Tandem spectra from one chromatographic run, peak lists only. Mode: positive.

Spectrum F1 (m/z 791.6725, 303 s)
80.946 8
120.076 12
187.102 9
202.997 8
229.155 10
546.716 8
554.588 8
569.291 8
602.288 8
603.536 14
604.551 10
605.547 100
606.555 50
607.555 33
617.385 7
654.575 7
661.005 8
672.533 7
735.646 7
773.580 8
779.718 11
782.684 10
784.890 9
789.614 17
789.660 18
789.733 13
790.072 19
791.669 18

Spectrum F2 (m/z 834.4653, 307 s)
165.055 14
186.083 7
187.110 10
200.136 8
234.121 10
304.138 7
322.152 17
324.140 10
402.181 7
450.255 15
451.244 11
480.685 7
519.215 11
563.326 14
564.315 10
565.318 8
656.017 8
662.387 7
663.390 14
683.902 8
729.898 8
749.550 7
775.478 11
776.928 7
802.488 10
825.985 8
832.711 7
834.461 100

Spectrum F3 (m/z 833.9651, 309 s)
101.073 7
215.139 7
234.124 10
262.114 10
322.136 10
343.204 6
390.188 12
450.240 51
451.245 8
563.322 23
564.330 10
631.990 6
638.339 6
662.388 34
662.444 6
664.397 6
667.294 8
670.227 7
703.411 11
703.893 6
775.483 27
775.924 6
776.467 13
777.464 6
779.372 15
780.349 7
825.962 7
833.965 100

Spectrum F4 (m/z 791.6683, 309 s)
95.086 6
162.020 6
205.128 6
277.155 12
352.285 10
463.713 6
603.532 22
605.550 100
606.549 26
607.309 8
607.560 7
610.882 6
631.782 5
663.861 8
665.755 6
680.169 6
699.341 5
700.721 7
715.403 5
723.667 5
740.373 6
754.410 6
787.954 7
788.417 6
789.423 7
789.539 5
790.003 6
790.082 15

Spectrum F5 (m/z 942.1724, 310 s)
86.091 46
100.933 62
159.114 42
294.176 47
322.141 42
323.142 48
366.126 46
371.228 70
386.242 52
450.240 82
451.229 44
523.220 48
563.329 82
628.306 52
635.995 73
662.386 100
670.869 50
690.250 43
743.761 47
775.457 51
781.244 43
815.978 50
903.195 46
915.975 45
919.820 59
920.485 92
939.465 81
939.805 51

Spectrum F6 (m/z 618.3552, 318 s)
86.095 36
120.082 42
132.103 31
152.119 22
185.168 23
215.142 21
230.151 19
231.172 100
243.161 20
245.091 17
261.154 18
268.966 19
278.129 19
279.141 17
343.187 18
345.263 17
370.183 17
373.080 17
390.180 31
446.735 18
477.268 17
503.285 23
518.279 23
519.220 20
538.282 17
553.303 21
559.554 18
616.359 25

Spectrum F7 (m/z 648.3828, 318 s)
86.104 9
199.178 8
202.078 9
217.136 11
229.154 100
230.157 8
243.132 9
285.156 7
287.169 8
315.166 20
342.240 10
357.174 10
410.279 7
411.091 8
428.258 13
429.252 12
430.104 8
445.186 8
463.886 7
467.265 11
485.272 11
496.307 8
531.266 7
535.300 7
598.343 16
645.147 25
645.414 7
646.162 19

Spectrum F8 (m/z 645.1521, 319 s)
129.099 10
197.041 23
202.080 9
209.104 7
225.048 8
229.153 50
238.124 7
337.105 10
407.113 22
411.096 71
413.233 10
429.105 11
430.115 10
431.103 27
432.131 9
433.108 13
448.743 8
449.101 12
449.135 10
451.105 44
452.110 9
469.121 93
470.128 27
510.283 9
527.270 7
528.288 9
598.362 11
645.149 100

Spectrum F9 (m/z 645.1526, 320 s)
129.100 8
172.117 7
173.124 9
197.040 7
199.182 8
227.177 10
229.152 24
240.188 7
270.141 8
287.168 10
341.221 7
387.118 10
389.103 14
397.172 12
407.116 19
411.094 37
412.102 31
429.113 8
431.101 19
433.102 18
449.114 13
451.113 24
469.121 46
470.124 23
470.262 10
486.260 7
600.310 10
645.150 100

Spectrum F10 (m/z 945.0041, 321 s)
163.030 86
229.153 52
239.122 48
292.131 56
317.175 48
337.986 50
346.182 64
477.271 48
594.899 53
652.321 56
660.387 100
682.399 63
713.739 58
715.397 63
779.329 59
784.617 52
786.797 71
788.407 59
802.601 84
817.782 56
835.986 77
839.756 62
852.402 59
872.065 65
897.330 55
899.889 60
906.865 47
941.276 49

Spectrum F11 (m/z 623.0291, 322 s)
110.067 11
137.079 15
182.929 16
193.123 15
234.129 12
286.193 11
287.944 12
311.944 17
326.193 13
331.132 13
344.889 11
350.178 11
351.972 16
393.978 27
396.717 12
413.980 13
415.972 14
423.323 12
475.990 16
478.001 16
540.013 46
558.024 22
565.313 16
585.339 14
586.689 12
606.296 12
609.251 12
623.035 100

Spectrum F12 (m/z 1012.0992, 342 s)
135.003 8
229.152 10
334.173 10
359.159 8
414.242 7
423.065 8
457.268 34
571.334 9
578.286 9
605.552 10
632.546 7
669.096 7
669.373 10
715.196 8
754.313 7
800.834 9
832.919 8
834.472 9
852.518 8
935.016 9
945.488 9
953.555 19
999.624 8
1002.611 8
1002.983 7
1003.582 8
1009.220 8
1012.100 100

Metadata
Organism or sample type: Homo sapiens
Acquired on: maXis
Preparation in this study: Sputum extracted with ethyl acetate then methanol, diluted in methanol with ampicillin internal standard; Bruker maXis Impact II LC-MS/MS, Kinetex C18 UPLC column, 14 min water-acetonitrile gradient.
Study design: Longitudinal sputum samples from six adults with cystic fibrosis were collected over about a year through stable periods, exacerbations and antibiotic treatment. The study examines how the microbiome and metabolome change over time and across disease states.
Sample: material: sputum; extract: ethyl acetate and methanol; method: Bruker maXis Impact II, C18 reversed-phase LC-MS/MS; clinical group: cystic fibrosis
Study: Longitudinal CF Sputum Samples
